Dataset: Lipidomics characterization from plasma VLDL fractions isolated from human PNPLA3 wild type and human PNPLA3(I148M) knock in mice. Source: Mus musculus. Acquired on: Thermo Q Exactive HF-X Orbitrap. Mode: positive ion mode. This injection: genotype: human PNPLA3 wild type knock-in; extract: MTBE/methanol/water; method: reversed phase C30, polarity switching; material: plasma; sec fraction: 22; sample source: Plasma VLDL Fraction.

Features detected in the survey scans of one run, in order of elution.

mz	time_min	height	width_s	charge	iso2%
719.652	22.32	3.0e5	20	-	-
432.238	22.32	2.0e5	10	-	-
577.514	22.32	1.9e5	20	-	-
432.280	22.32	1.7e5	11	-	-
361.033	22.32	1.7e5	14	-	-
1182.185	22.32	1.7e5	10	-	-
496.385	22.32	1.7e5	15	-	-
364.305	22.32	1.7e5	5	-	-
243.211	22.33	4.9e5	5	-	-
257.226	22.33	3.8e5	4	-	-
272.970	22.33	2.6e5	214	-	-
278.269	22.33	2.4e5	14	-	-
386.378	22.33	2.3e5	4	-	-
287.273	22.33	2.3e5	4	-	-
384.347	22.33	2.0e5	11	-	-
453.325	22.33	1.9e5	8	-	-
211.096	22.33	1.9e5	31	-	-
306.300	22.33	1.7e5	4	-	-
371.315	22.33	1.7e5	4	-	-
564.537	22.33	1.6e5	11	-	-
571.461	22.33	1.6e5	18	-	-
279.158	22.33	1.5e5	11	-	-
277.128	22.35	4.9e5	89	-	-
737.656	22.35	3.3e5	4	-	-
1017.937	22.35	3.1e5	4	-	-
938.856	22.35	3.0e5	4	1	-
731.721	22.35	2.8e5	85	-	-
338.217	22.35	2.7e5	27	-	-
246.120	22.35	2.1e5	47	-	-
420.332	22.35	1.8e5	13	-	-
284.295	22.35	1.8e5	7	-	-
203.179	22.35	1.7e5	4	-	-
1014.998	22.35	1.6e5	9	-	-
409.255	22.36	4.5e5	89	-	-
940.868	22.36	3.2e5	5	-	-
723.513	22.36	3.1e5	4	-	-
746.758	22.36	2.9e5	53	-	-
605.600	22.36	2.7e5	36	-	-
785.822	22.36	2.4e5	100	-	-
340.332	22.36	2.0e5	53	-	-
345.188	22.36	1.7e5	19	-	-
222.171	22.36	1.4e5	8	-	-
674.620	22.38	1.7e5	4	-	-
980.865	22.39	2.2e5	4	-	-
537.525	22.39	2.2e5	6	-	-
1100.094	22.39	1.8e5	19	-	-
702.732	22.39	1.7e5	7	-	-
982.879	22.41	3.0e5	6	-	-
1155.155	22.41	2.8e5	185	-	-
452.358	22.41	2.5e5	28	-	-
770.691	22.42	2.6e5	46	-	-
875.754	22.42	2.5e5	21	-	-
365.136	22.42	2.1e5	20	-	-
1003.902	22.42	1.9e5	6	-	-
677.662	22.42	1.8e5	27	-	-
920.856	22.42	1.7e5	4	-	-
279.144	22.42	1.6e5	20	-	-
867.778	22.44	3.2e5	4	-	-
990.883	22.44	2.6e5	5	-	-
483.272	22.44	2.2e5	19	-	-
415.303	22.44	2.0e5	21	-	-
739.704	22.45	1.7e5	11	-	-
1056.042	22.45	1.7e5	16	-	-
680.636	22.47	3.4e5	7	-	-
685.436	22.47	2.6e5	20	-	-
704.693	22.47	1.7e5	7	-	-
751.633	22.47	1.6e5	17	-	-
750.753	22.48	2.1e5	54	-	-
730.659	22.48	2.0e5	19	-	-
325.161	22.48	1.7e5	21	-	-
232.154	22.48	1.7e5	14	-	-
262.050	22.48	1.6e5	12	-	-
272.155	22.49	3.1e5	63	-	-
1012.015	22.49	1.7e5	21	-	-
341.157	22.49	1.5e5	16	-	-
311.183	22.49	1.5e5	5	-	-
956.866	22.51	3.3e5	6	1	-
859.762	22.51	2.3e5	20	-	-
210.085	22.51	1.8e5	18	-	-
320.256	22.51	1.7e5	9	-	-
255.145	22.51	1.7e5	7	-	-
323.182	22.51	1.6e5	7	-	-
913.940	22.51	1.5e5	8	-	-
354.285	22.51	1.3e5	6	-	-
977.886	22.53	3.0e5	6	-	-
911.806	22.53	3.0e5	7	1	-
806.815	22.53	1.7e5	14	-	-
453.398	22.53	1.6e5	12	-	-
204.124	22.53	1.3e5	11	-	-
679.576	22.54	4.7e5	20	1	-
276.107	22.54	4.2e5	243	-	-
1049.132	22.54	2.5e5	52	-	-
365.192	22.54	1.8e5	22	-	-
577.513	22.54	1.5e5	5	-	-
309.154	22.54	1.3e5	9	-	-
376.318	22.56	5.0e5	21	-	-
701.729	22.56	3.2e5	86	-	-
202.144	22.56	2.3e5	66	-	-
265.127	22.56	2.3e5	23	-	-
1077.161	22.56	2.0e5	23	-	-
834.846	22.56	1.7e5	12	-	-
329.193	22.56	1.6e5	13	-	-
213.171	22.56	1.5e5	10	-	-
1014.999	22.57	1.9e5	11	-	-
432.238	22.57	1.8e5	21	-	-
547.289	22.57	1.3e5	11	-	-
270.142	22.58	2.0e5	10	-	-
397.383	22.58	1.9e5	4	-	-
343.224	22.58	1.3e5	5	-	-
275.123	22.60	4.5e5	21	-	-
659.603	22.60	2.0e5	44	-	-
221.101	22.60	1.8e5	19	-	-
757.693	22.60	1.6e5	11	-	-
248.112	22.60	1.3e5	7	-	-
760.666	22.62	5.4e5	21	1	-
266.173	22.62	2.7e5	21	-	-
739.574	22.62	2.6e5	22	-	-
766.718	22.62	2.5e5	19	-	-
885.790	22.62	2.3e5	4	1	-
951.871	22.62	2.3e5	4	-	-
281.159	22.62	1.8e5	19	-	-
1013.020	22.62	1.8e5	8	-	-
941.967	22.62	1.8e5	9	-	-
265.202	22.62	1.6e5	15	-	-
337.234	22.62	1.5e5	6	-	-
261.196	22.62	1.3e5	6	-	-
311.256	22.62	1.2e5	7	-	-
308.243	22.63	2.0e5	20	-	-
947.884	22.63	2.0e5	8	-	-
787.689	22.63	2.0e5	6	-	-
437.193	22.63	1.7e5	19	-	-
444.324	22.63	1.6e5	16	-	-
785.689	22.64	3.8e5	22	-	-
759.673	22.64	3.6e5	47	-	-
765.720	22.64	2.5e5	19	-	-
814.715	22.64	2.4e5	17	-	-
266.147	22.64	2.3e5	169	-	-
443.334	22.64	2.2e5	21	-	-
384.347	22.64	1.7e5	9	-	-
271.176	22.64	1.6e5	13	-	-
1078.165	22.64	1.5e5	6	-	-
517.256	22.66	4.3e5	22	-	-
215.079	22.66	4.1e5	22	-	-
213.110	22.66	3.4e5	22	-	-
341.266	22.66	2.5e5	20	-	-
722.721	22.66	2.5e5	167	-	-
1040.047	22.66	2.3e5	39	-	-
320.256	22.66	1.7e5	8	-	-
381.340	22.66	1.6e5	8	-	-
443.183	22.67	3.5e5	20	-	-
390.298	22.67	2.1e5	20	-	-
1050.134	22.67	2.1e5	39	-	-
743.678	22.67	2.0e5	18	-	-
452.358	22.67	1.5e5	6	-	-
1007.864	22.69	2.6e5	21	-	-
215.175	22.69	2.0e5	20	-	-
1096.108	22.69	1.9e5	26	-	-
466.377	22.69	1.6e5	5	-	-
880.941	22.69	1.4e5	8	-	-
920.864	22.71	5.8e5	10	1	-
1022.104	22.71	2.8e5	57	-	-
778.784	22.71	2.3e5	8	-	-
972.896	22.71	2.1e5	8	-	-
345.188	22.71	1.6e5	13	-	-
381.149	22.72	3.0e5	217	-	-
246.120	22.72	1.9e5	5	-	-
304.249	22.73	5.7e5	293	-	-
914.855	22.73	5.4e5	6	1	-
549.538	22.73	3.5e5	215	-	-
1154.153	22.73	3.3e5	28	-	-
341.112	22.73	2.4e5	211	-	-
295.188	22.73	2.4e5	37	-	-
277.202	22.73	2.2e5	12	-	-
361.033	22.73	2.2e5	14	-	-
453.325	22.73	2.0e5	21	-	-
231.159	22.75	5.2e5	18	-	-
392.287	22.75	4.8e5	9	-	-
290.234	22.75	4.0e5	56	-	-
351.330	22.75	3.5e5	25	-	-
327.008	22.75	3.0e5	17	-	-
637.625	22.75	2.9e5	96	-	-
729.760	22.75	2.8e5	106	-	-
222.171	22.75	2.8e5	52	-	-
313.996	22.75	2.7e5	206	-	-
535.503	22.75	2.6e5	80	-	-
313.143	22.75	2.5e5	8	-	-
522.508	22.75	2.5e5	51	-	-
829.798	22.75	2.4e5	16	-	-
577.569	22.75	2.1e5	72	-	-
353.324	22.75	2.1e5	9	-	-
295.249	22.75	2.0e5	33	-	-
973.899	22.75	1.7e5	6	-	-
283.187	22.75	1.5e5	6	-	-
255.145	22.75	1.5e5	10	-	-
297.167	22.75	1.5e5	6	-	-
419.315	22.76	5.7e5	9	-	-
270.243	22.76	5.4e5	14	-	-
213.160	22.76	5.2e5	303	-	-
288.253	22.76	4.4e5	35	-	-
294.155	22.76	3.8e5	5	-	-
723.511	22.76	3.7e5	8	1	-
332.149	22.76	3.6e5	10	-	-
703.690	22.76	2.8e5	8	-	-
302.234	22.76	2.7e5	14	-	-
526.502	22.76	2.5e5	9	-	-
364.305	22.76	2.3e5	17	-	-
306.300	22.76	2.1e5	7	-	-
373.183	22.76	2.0e5	29	-	-
217.120	22.76	1.9e5	30	-	-
411.351	22.78	5.8e5	131	-	-
313.288	22.78	4.7e5	4	-	-
205.195	22.78	4.6e5	4	-	-
261.257	22.78	4.6e5	5	-	-
265.091	22.78	4.5e5	106	-	-
227.212	22.78	4.4e5	95	-	-
245.226	22.78	4.4e5	4	-	-
658.651	22.78	4.3e5	4	-	-
591.567	22.78	4.3e5	13	1	50
278.269	22.78	3.9e5	11	-	-
679.634	22.78	3.7e5	16	-	-
713.656	22.78	3.6e5	52	-	-
216.183	22.78	3.3e5	5	-	-
219.086	22.78	3.1e5	10	-	-
477.478	22.78	3.0e5	62	-	-
621.600	22.78	3.0e5	37	-	-
995.987	22.78	2.9e5	4	-	-
235.130	22.78	2.9e5	9	-	-
248.187	22.78	2.5e5	57	-	-
610.596	22.78	2.4e5	75	-	-
329.245	22.78	2.3e5	12	-	-
757.791	22.78	2.3e5	125	-	-
549.482	22.78	2.2e5	74	-	-
240.171	22.78	2.2e5	157	-	-
204.160	22.78	2.2e5	23	-	-
255.218	22.78	2.1e5	45	-	-
801.818	22.78	2.1e5	42	-	-
446.342	22.78	1.9e5	12	-	-
281.233	22.78	1.9e5	8	-	-
231.093	22.79	5.0e5	14	-	-
271.227	22.79	4.1e5	159	-	-
673.697	22.79	3.9e5	77	1	-
1043.029	22.79	3.9e5	184	-	-
509.475	22.79	3.8e5	10	-	-
638.627	22.79	3.8e5	15	-	-
481.444	22.79	3.4e5	7	-	-
964.911	22.79	3.4e5	89	-	-
363.310	22.79	3.3e5	67	-	-
694.690	22.79	3.3e5	89	-	-
466.405	22.79	2.6e5	8	-	-
649.631	22.79	2.5e5	87	-	-
221.226	22.79	2.5e5	4	-	-
211.096	22.79	2.4e5	15	-	-
261.066	22.79	2.4e5	24	-	-
716.630	22.79	2.4e5	6	-	-
733.725	22.79	2.2e5	19	-	-
360.180	22.79	2.0e5	7	-	-
251.125	22.79	2.0e5	19	-	-
309.153	22.79	2.0e5	4	-	-
233.153	22.79	1.8e5	5	-	-
338.217	22.81	5.2e5	10	-	-
229.155	22.81	5.0e5	246	-	-
331.112	22.81	4.9e5	220	-	-
563.534	22.81	4.5e5	82	1	66
537.506	22.81	3.7e5	12	-	-
224.935	22.81	3.2e5	10	-	-
307.249	22.81	2.8e5	65	-	-
425.366	22.81	2.7e5	124	-	-
561.572	22.81	2.7e5	119	-	-
371.102	22.81	2.5e5	13	-	-
371.315	22.81	2.5e5	10	-	-
291.254	22.81	2.4e5	36	-	-
209.165	22.81	2.3e5	17	-	-
286.238	22.81	2.2e5	126	-	-
343.154	22.81	2.1e5	6	-	-
739.672	22.81	2.1e5	3	-	-
857.880	22.81	1.7e5	14	-	-
521.505	22.82	4.6e5	256	-	-
554.533	22.82	2.7e5	14	-	-
420.332	22.82	2.6e5	19	-	-
673.589	22.82	2.4e5	5	-	-
214.180	22.82	2.4e5	16	-	-
595.523	22.82	2.1e5	10	-	-
266.196	22.82	1.9e5	40	-	-
452.358	22.82	1.8e5	11	-	-
288.130	22.82	1.6e5	6	-	-
261.242	22.84	4.3e5	10	-	-
336.326	22.84	4.1e5	27	-	-
329.005	22.84	2.4e5	174	-	-
1072.062	22.84	2.2e5	73	-	-
337.160	22.84	1.7e5	10	-	-
1042.025	22.85	4.8e5	192	-	-
894.849	22.85	4.5e5	8	1	-
565.558	22.85	4.4e5	5	-	-
209.154	22.85	3.2e5	205	-	-
309.130	22.85	2.0e5	99	-	-
354.285	22.85	1.9e5	11	-	-
475.393	22.87	2.0e5	36	-	-
281.159	22.87	1.9e5	35	-	-
210.098	22.87	1.9e5	50	-	-
946.881	22.88	4.7e5	6	1	-
895.809	22.89	2.1e5	4	-	-
992.902	22.91	3.8e5	7	1	-
270.142	22.91	2.2e5	60	-	-
244.140	22.91	2.1e5	13	-	-
263.082	22.91	2.0e5	18	-	-
381.340	22.91	1.5e5	8	-	-
216.146	22.91	1.4e5	4	-	-
229.105	22.92	1.3e5	4	-	-
761.671	22.94	2.1e5	8	-	-
321.264	22.94	2.0e5	50	-	-
204.124	22.94	1.9e5	32	-	-
1182.184	22.94	1.9e5	9	-	-
231.120	22.94	1.7e5	13	-	-
425.287	22.94	1.6e5	8	-	-
743.678	22.94	1.6e5	4	-	-
230.124	22.94	1.6e5	6	-	-
301.126	22.94	1.5e5	21	-	-
1078.166	22.95	1.5e5	8	-	-
834.847	22.95	1.5e5	4	-	-
343.224	22.95	1.4e5	4	-	-
1022.104	22.97	3.1e5	148	-	-
430.364	22.97	2.4e5	53	-	-
769.693	22.97	1.8e5	7	-	-
271.176	22.97	1.4e5	10	-	-
383.367	22.98	5.8e5	7	-	-
878.854	22.98	2.5e5	8	-	-
262.050	22.98	1.8e5	32	-	-
677.663	22.98	1.8e5	6	-	-
249.156	22.98	1.6e5	11	-	-
813.854	22.98	1.6e5	10	-	-
1084.074	22.98	1.5e5	6	-	-
752.521	23.00	3.0e5	147	-	-
605.601	23.00	1.7e5	13	-	-
806.815	23.00	1.6e5	12	-	-
339.177	23.00	1.6e5	5	-	-
241.070	23.00	1.5e5	8	-	-
453.398	23.01	1.8e5	13	-	-
966.885	23.03	5.7e5	6	-	-
438.228	23.03	2.8e5	218	-	-
771.672	23.03	2.1e5	20	-	-
547.289	23.03	1.8e5	14	-	-
714.659	23.03	1.6e5	5	-	-
481.444	23.03	1.5e5	6	-	-
829.849	23.03	1.5e5	6	-	-
908.975	23.04	3.9e5	147	1	-
966.042	23.04	3.6e5	146	-	-
986.907	23.04	3.6e5	12	1	-
542.427	23.04	2.2e5	168	-	-
419.315	23.04	1.7e5	11	-	-
381.340	23.04	1.6e5	5	-	-
994.074	23.06	3.7e5	194	-	-
232.154	23.06	2.0e5	93	-	-
757.693	23.06	2.0e5	20	-	-
829.799	23.06	1.7e5	12	-	-
277.202	23.06	1.6e5	10	-	-
267.143	23.06	1.5e5	13	-	-
225.207	23.06	1.3e5	11	-	-
1049.132	23.07	3.3e5	147	-	-
743.678	23.07	2.5e5	15	-	-
211.096	23.07	2.3e5	29	-	-
941.970	23.07	2.2e5	10	-	-
1183.186	23.07	1.9e5	11	-	-
420.332	23.07	1.8e5	21	-	-
354.285	23.07	1.7e5	7	-	-
350.266	23.09	4.7e5	146	-	-
960.896	23.09	4.2e5	7	-	-
875.755	23.09	2.9e5	144	-	-
265.239	23.09	2.3e5	88	-	-
329.157	23.09	1.6e5	11	-	-
740.702	23.09	1.5e5	4	-	-
240.145	23.09	1.4e5	13	-	-
265.127	23.10	2.6e5	148	-	-
215.175	23.10	2.3e5	144	-	-
859.761	23.10	2.1e5	27	-	-
1014.999	23.10	2.0e5	19	-	-
440.385	23.10	1.6e5	7	-	-
325.198	23.10	1.6e5	9	-	-
998.028	23.10	1.5e5	5	-	-
852.838	23.12	2.5e5	4	-	-
862.878	23.12	1.9e5	11	-	-
1068.077	23.12	1.9e5	31	-	-
444.324	23.12	1.8e5	74	-	-
302.234	23.12	1.6e5	7	-	-
522.509	23.12	1.5e5	12	-	-
1021.102	23.13	4.3e5	149	-	-
969.999	23.13	1.9e5	11	-	-
677.663	23.13	1.8e5	44	-	-
229.105	23.13	1.8e5	4	-	-
494.477	23.13	1.8e5	16	-	-
209.165	23.13	1.7e5	12	-	-
452.358	23.15	2.0e5	33	-	-
1044.032	23.16	2.1e5	9	-	-
373.183	23.16	1.9e5	37	-	-
466.377	23.16	1.6e5	7	-	-
769.692	23.18	2.5e5	12	-	-
406.329	23.19	4.5e5	147	-	-
295.188	23.19	2.9e5	30	-	-
243.156	23.19	2.0e5	37	-	-
230.124	23.19	1.7e5	22	-	-
251.125	23.19	1.7e5	4	-	-
